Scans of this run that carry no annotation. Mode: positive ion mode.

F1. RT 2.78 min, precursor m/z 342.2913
95.0833 695
158.1518 608
173.1378 855
203.1372 999
228.9849 724
234.8790 637
240.0026 623
242.9525 855
282.2889 782
284.3085 637
287.1271 637
300.9108 768
315.8976 623
324.1202 637

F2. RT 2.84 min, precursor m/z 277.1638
123.1172 95
133.9765 74
145.1020 55
179.9883 55
191.0259 58
193.0527 54
195.0707 50
199.1270 54
215.0745 56
218.9821 66
240.2029 58
241.2038 999
247.0450 52
259.1819 50

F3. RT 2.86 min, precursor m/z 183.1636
97.9712 116
113.9638 75
127.0910 64
136.0714 44
139.9613 41
140.9991 40
141.9625 42
143.9610 45
156.1376 999
157.1424 168
165.0547 46
181.1221 60

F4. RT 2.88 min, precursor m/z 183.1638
97.9688 50
156.1381 999
157.1418 137
162.9740 50

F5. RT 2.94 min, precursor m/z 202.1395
138.9644 75
156.1331 151
157.1438 82
159.0659 97
162.9763 90
167.1133 104
174.1073 80
176.2009 75
178.1209 999
183.1481 247
184.1494 90
192.1131 78
196.1331 80
200.0372 97

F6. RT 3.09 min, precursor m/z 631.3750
140.1447 873
225.1084 850
249.1440 472
347.2247 999
349.1302 386
364.2463 645
365.2501 378
511.3741 928
533.3572 818
535.3741 417
552.3803 401
561.8028 417
570.7523 386
615.3160 441

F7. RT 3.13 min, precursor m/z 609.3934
123.1164 227
140.1465 102
342.2638 249
343.2606 81
455.1539 72
464.3756 121
465.3773 118
482.3815 70
511.3752 999
512.3770 359
513.3698 98
529.3832 485
530.3871 242
531.3897 86

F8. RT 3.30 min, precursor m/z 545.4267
140.1431 588
156.1395 465
199.1575 684
212.1651 657
233.1150 445
268.2244 554
342.2583 999
343.2674 534
368.2890 370
399.0577 356
408.1481 363
440.3490 335
468.3178 335
509.0151 370

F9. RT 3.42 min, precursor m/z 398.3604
140.1424 590
171.1366 566
185.1153 638
221.1560 554
230.1376 999
302.8998 638
303.1562 542
313.1741 638
335.1542 686
339.9214 566
345.9758 626
355.1819 747
382.1670 626
396.8184 554

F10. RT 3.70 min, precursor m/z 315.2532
158.1233 297
201.1329 265
210.1524 367
235.1643 329
236.1380 285
237.1471 272
239.1572 474
270.1409 316
270.8641 341
281.1749 272
288.1479 310
296.9490 297
312.9705 285
313.2091 999

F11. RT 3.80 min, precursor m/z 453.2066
100.9988 693
115.0041 741
180.0751 838
205.1172 644
206.0845 805
249.1165 999
288.0462 661
305.9136 628
317.1308 838
322.1398 644
363.1619 644
374.9199 661
451.0652 661
451.2343 805

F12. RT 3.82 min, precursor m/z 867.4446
453.1670 999
454.1707 246
455.1683 102

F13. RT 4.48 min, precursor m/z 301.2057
107.0516 967
113.0569 577
209.1912 921
222.9426 718
231.1335 562
243.2034 718
261.0789 999
262.0840 781
267.1837 546
281.2560 671
283.2284 796

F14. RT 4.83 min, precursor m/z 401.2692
131.0853 331
149.0278 382
179.1423 312
187.9408 318
221.1565 318
275.1248 267
296.2988 560
304.3805 325
305.1899 344
317.2085 312
357.1759 299
358.1844 274
399.2198 999
399.3632 286

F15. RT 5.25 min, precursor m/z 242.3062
123.1165 511
143.9950 999
158.0623 588
166.9165 599
171.1229 533
177.1569 610
180.9913 455
193.1029 710
198.9983 566
201.0189 466
209.9695 621
214.1712 666
223.0620 511
227.1551 522

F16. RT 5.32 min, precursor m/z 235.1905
114.0942 351
123.0437 305
133.0736 305
139.0759 290
145.0980 290
157.0882 473
171.9935 351
176.9716 336
179.1070 999
191.1420 305
203.0724 374
230.9285 442
233.1903 282

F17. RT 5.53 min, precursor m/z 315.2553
159.1268 999
173.0906 921
176.0325 784
179.8040 784
180.9505 842
182.9771 745
223.1563 901
237.1467 979
239.1734 921
248.9653 882
268.9101 940
278.0778 842
291.9645 842
303.1054 901

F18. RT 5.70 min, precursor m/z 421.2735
126.0276 458
141.0748 510
146.9834 739
149.0210 458
150.0283 468
227.0852 468
262.2140 541
291.1219 812
309.0373 458
321.1445 999
380.2914 572
397.1329 552
418.2604 552
419.2430 562

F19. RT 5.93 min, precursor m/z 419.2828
121.0246 139
135.0782 117
167.0625 110
178.0964 185
179.0670 491
179.0954 72
219.0994 999
220.1038 92
247.1301 291
273.1458 385
274.1472 107
290.1476 119
331.1461 100
417.2235 95

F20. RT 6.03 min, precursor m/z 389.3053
134.9338 662
136.0827 515
149.0239 925
189.1594 463
220.2046 757
220.9346 452
233.1090 515
298.0709 442
311.2895 463
315.1585 652
321.2044 641
331.2675 610
387.1346 536
387.2490 999

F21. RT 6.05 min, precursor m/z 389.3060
133.1001 293
149.0217 267
151.1486 337
195.9601 248
221.0499 273
235.1306 286
240.9576 261
255.9356 267
273.1545 318
305.2489 293
350.2301 280
367.0813 407
370.2601 286
387.2522 999

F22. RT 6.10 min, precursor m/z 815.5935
128.9503 999
133.0819 672
198.9213 688
252.1648 852
269.9610 737
283.1369 786
285.1863 802
366.9788 688
367.2000 802
369.1587 753
407.8218 999
409.2657 901
694.3863 901
799.4423 688

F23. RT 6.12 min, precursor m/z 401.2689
159.1163 500
177.0896 480
185.0930 538
213.9893 490
219.0948 480
263.1260 461
264.9561 470
282.9963 490
298.1846 490
313.1511 999
385.2228 509
398.7498 557
399.2020 615
399.2785 567

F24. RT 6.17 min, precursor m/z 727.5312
102.9933 552
191.1409 903
226.9472 478
247.1159 457
292.2734 467
301.2335 457
322.0472 478
354.8936 574
419.2496 489
579.7122 520
665.2720 680
723.5129 999
725.5235 552
725.6414 542

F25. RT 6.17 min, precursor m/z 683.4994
189.1242 731
233.1216 999
273.1386 731
347.0282 874
352.8798 909
356.8764 731
402.2325 749
405.2344 713
405.2664 767
520.0271 695
581.7549 821
644.2996 785
669.5085 731
680.4468 749

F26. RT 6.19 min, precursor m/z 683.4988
132.9857 681
199.0956 742
274.8961 696
301.1469 999
309.2119 681
357.0263 696
369.2089 681
401.2164 938
405.2707 787
435.1114 681
513.2386 726
597.3218 924
602.7767 802
663.4875 877

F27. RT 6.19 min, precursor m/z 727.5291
233.1005 851
244.9499 833
279.1070 925
301.1461 833
310.1608 721
320.1327 795
365.1519 777
558.7625 777
559.0494 999
575.5661 906
583.3113 777
621.4986 814
627.3361 814
723.5118 740

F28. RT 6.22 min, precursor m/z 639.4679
150.9730 578
169.1263 505
184.9986 473
215.0857 494
259.1136 494
287.1418 999
290.1921 557
291.1217 452
311.1325 536
365.2092 473
488.8633 473
533.9552 442
583.2444 484
636.4551 810

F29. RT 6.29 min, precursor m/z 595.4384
127.0393 962
143.0623 999
260.1589 777
261.0970 999
267.1345 962
286.1152 796
315.1892 925
321.1234 906
375.0514 796
429.2501 851
477.7348 832
489.6689 981
498.9282 814
519.1388 999

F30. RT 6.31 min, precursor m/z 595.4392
155.0615 999
212.1629 609
216.0938 586
243.1209 563
246.1257 540
288.9192 517
301.1443 528
331.1710 528
375.2103 586
400.8848 540
447.0893 517
489.8937 574
526.2953 712
529.3995 574

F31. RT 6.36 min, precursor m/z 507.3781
94.0793 409
155.0665 436
171.0598 409
172.0581 427
243.1411 427
317.2133 508
341.0351 409
361.2173 645
372.8699 418
381.1962 727
421.2204 999
475.8148 572
475.9623 436
484.0931 481

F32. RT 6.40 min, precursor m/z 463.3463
171.0650 300
186.0802 281
199.1099 381
201.1056 418
215.0846 287
221.1347 300
307.1408 287
337.1619 418
340.2784 312
347.3365 287
377.1920 999
443.7715 362
452.2878 318
461.2738 356

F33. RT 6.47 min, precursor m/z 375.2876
140.1424 316
143.0692 243
217.1299 295
233.0910 212
249.1531 212
272.2151 233
275.2010 269
295.1890 269
307.9321 280
315.1912 999
316.1923 238
331.2751 285
335.2273 218
373.1032 233

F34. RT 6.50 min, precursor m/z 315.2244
165.0900 83
171.1062 85
174.8959 110
189.0119 83
232.2473 97
232.9088 104
236.8580 85
249.9326 138
253.2086 81
281.1649 81
313.2135 106
315.2279 999

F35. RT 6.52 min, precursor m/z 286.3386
131.0833 228
159.1341 269
161.0980 259
184.2198 193
187.1700 254
189.1462 238
208.1214 218
210.1155 254
220.9381 238
224.2452 213
227.8863 213
233.1217 279
243.1221 218
284.3315 999

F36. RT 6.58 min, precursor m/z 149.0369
105.9535 196
106.9831 343
120.0813 638
120.1029 245
123.9606 276
124.9574 215
132.0055 178
134.0933 282
135.1032 999

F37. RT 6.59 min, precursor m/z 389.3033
99.0436 420
142.1332 526
149.0206 368
167.0370 429
181.0226 368
282.9332 350
288.7194 403
309.2190 350
321.2481 394
331.1888 350
353.3587 429
371.2169 420
387.1709 359
387.2513 999

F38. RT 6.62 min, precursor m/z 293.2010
91.0583 205
99.0474 237
149.0231 221
151.1077 197
156.9805 177
160.1339 193
171.1432 261
181.0471 999
201.1735 201
221.1308 185
241.8027 225
273.2146 325
291.1951 229
291.2375 229

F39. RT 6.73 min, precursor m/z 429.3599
163.1156 341
166.0788 515
226.9500 999
279.1871 357
307.1512 412
324.3229 555
327.0988 341
359.2937 373
368.0173 388
385.1757 349
409.2305 373
424.1574 349
427.1173 349
427.2901 357

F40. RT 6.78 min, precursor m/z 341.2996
135.0011 763
140.9588 999
201.8905 817
240.2296 763
271.1330 654
301.1365 563
339.1152 817
339.2169 745
339.2443 745

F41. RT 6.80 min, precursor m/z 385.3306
191.0941 771
221.0532 806
227.1298 859
229.1194 981
233.1519 841
270.2228 824
310.3113 824
321.0089 806
324.2900 771
328.9615 771
343.0989 701
364.2890 753
371.2256 999
383.2650 718

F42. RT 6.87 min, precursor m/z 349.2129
114.0936 576
136.9735 704
157.9039 627
188.9300 678
209.1417 743
229.9998 602
231.9171 615
235.1495 615
271.1364 666
305.2566 602
321.2123 717
331.2632 666
347.2248 666
347.3064 999

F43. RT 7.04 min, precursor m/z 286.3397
145.0077 336
168.0298 309
201.0760 318
218.9184 327
220.9308 389
222.1630 336
225.2224 309
226.9128 363
243.0959 398
243.1735 371
260.9314 389
269.1921 433
284.2964 389
284.3311 999

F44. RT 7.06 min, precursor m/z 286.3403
96.0791 200
138.0975 263
139.1072 252
141.1755 273
156.0979 210
202.1808 184
219.8998 231
220.9279 226
230.2189 205
240.9104 195
243.1424 258
258.1392 226
268.1875 184
284.3360 999

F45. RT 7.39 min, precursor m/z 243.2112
158.0829 170
170.0923 174
171.0907 344
185.1140 500
186.1159 999
199.0773 193
200.1314 378
213.1378 832
213.1651 250
214.1462 333
219.0888 208
220.9926 204
228.1613 885
229.1606 193

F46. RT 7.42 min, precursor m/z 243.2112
129.0671 234
171.0905 288
172.0869 210
184.0975 226
186.1163 999
188.1364 206
195.1467 206
200.1285 699
201.1378 415
213.1412 806
214.1399 493
227.1566 218
228.1608 831
229.1639 304

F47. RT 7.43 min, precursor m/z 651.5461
219.1035 49
233.1960 57
235.1307 434
236.1362 60
251.2005 47
277.1902 50
280.9049 51
294.9446 54
319.2445 52
335.8855 56
337.2352 999
338.2396 160
551.3001 47
649.4400 74

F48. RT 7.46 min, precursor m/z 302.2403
117.0686 807
157.1010 807
173.0971 999
180.8795 788
190.0824 941
193.1865 865
195.1162 865
205.0712 903
219.0919 826
258.1901 865
260.0126 845
262.1227 691
300.2000 749

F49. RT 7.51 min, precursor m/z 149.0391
105.0609 157
105.9561 183
120.0784 434
121.0867 230
124.9723 153
128.0219 191
132.0091 183
132.0892 183
133.9557 280
134.0950 604
135.1032 999

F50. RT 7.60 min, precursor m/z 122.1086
49.9779 535
106.0629 428
107.0713 999
108.0751 452

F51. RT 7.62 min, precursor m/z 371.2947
128.9679 333
149.0614 455
205.0866 999
205.1143 349
264.1880 390
267.0028 349
269.2674 317
272.2043 382
278.9727 341
295.1640 422
355.2220 317
368.1029 317
368.4213 593
369.2618 739

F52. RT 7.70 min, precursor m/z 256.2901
102.0880 574
114.0909 888
125.1081 777
139.0768 888
172.1065 962
189.1671 666
190.0877 758
193.9757 999
195.9150 740
204.9859 832
213.9157 722
253.1253 722

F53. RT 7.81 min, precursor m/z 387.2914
181.0827 96
217.1202 510
218.1241 103
233.1181 73
247.1282 65
257.1510 105
258.1603 999
259.1621 114
275.1593 172
298.1518 65
299.1625 816
300.1623 259
369.2414 96
370.2443 90

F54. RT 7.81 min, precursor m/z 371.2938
173.0343 390
177.1655 370
204.0495 439
227.9660 439
268.2656 459
289.2080 489
290.8413 419
293.1740 429
305.1644 410
310.2220 410
351.2778 529
367.7666 429
369.1034 520
369.2399 999

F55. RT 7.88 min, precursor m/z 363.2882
220.1440 419
223.1313 270
234.1589 931
247.1648 157
259.2018 270
261.1469 178
262.1923 244
263.1633 326
275.1624 999
276.1667 384
302.1921 155
303.1933 499
345.2406 194
347.2529 226

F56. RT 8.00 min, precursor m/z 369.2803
187.1136 744
196.0114 862
196.9709 803
225.1227 705
294.9470 705
298.9141 725
301.1579 764
310.0979 842
331.0946 920
339.6983 999
342.2004 725
343.8773 881
344.9408 744
367.2063 783

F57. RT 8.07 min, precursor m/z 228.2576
50.0774 490
112.9515 450
116.9688 440
128.9466 470
145.9307 999
145.9547 450
158.9839 460
161.9710 460
181.9558 550
185.1071 529
186.9553 700
190.0424 470
194.9482 569
212.1454 460

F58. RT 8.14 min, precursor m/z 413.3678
135.0806 809
173.0780 844
268.8806 654
276.9241 861
284.2704 740
294.1990 757
334.1247 913
337.2272 809
371.1558 689
373.0535 706
388.2910 999
407.2315 775
410.2607 861
410.7607 672

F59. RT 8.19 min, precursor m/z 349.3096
123.0462 539
149.1360 470
150.0998 558
151.0716 500
152.0786 705
166.9398 490
181.0885 490
181.1574 519
205.1550 999
224.1299 490
277.1729 598
306.2662 519
329.2401 460
334.2561 539

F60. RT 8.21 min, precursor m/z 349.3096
149.0567 723
167.2123 419
175.0339 447
207.1042 457
219.8989 485
237.0367 447
263.1979 457
264.8728 438
278.8117 618
301.2159 428
329.2490 533
330.2517 428
347.1895 571
347.2520 999

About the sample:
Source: Cyanobacteria
Acquired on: maXis
Study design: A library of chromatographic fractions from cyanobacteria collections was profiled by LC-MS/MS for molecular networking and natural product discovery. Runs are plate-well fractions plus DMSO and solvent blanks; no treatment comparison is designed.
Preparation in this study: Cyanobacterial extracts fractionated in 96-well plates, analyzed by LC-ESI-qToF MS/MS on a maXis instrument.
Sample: method: LC-ESI-qToF MS/MS, maXis
Study: Cyanobacteria
MassIVE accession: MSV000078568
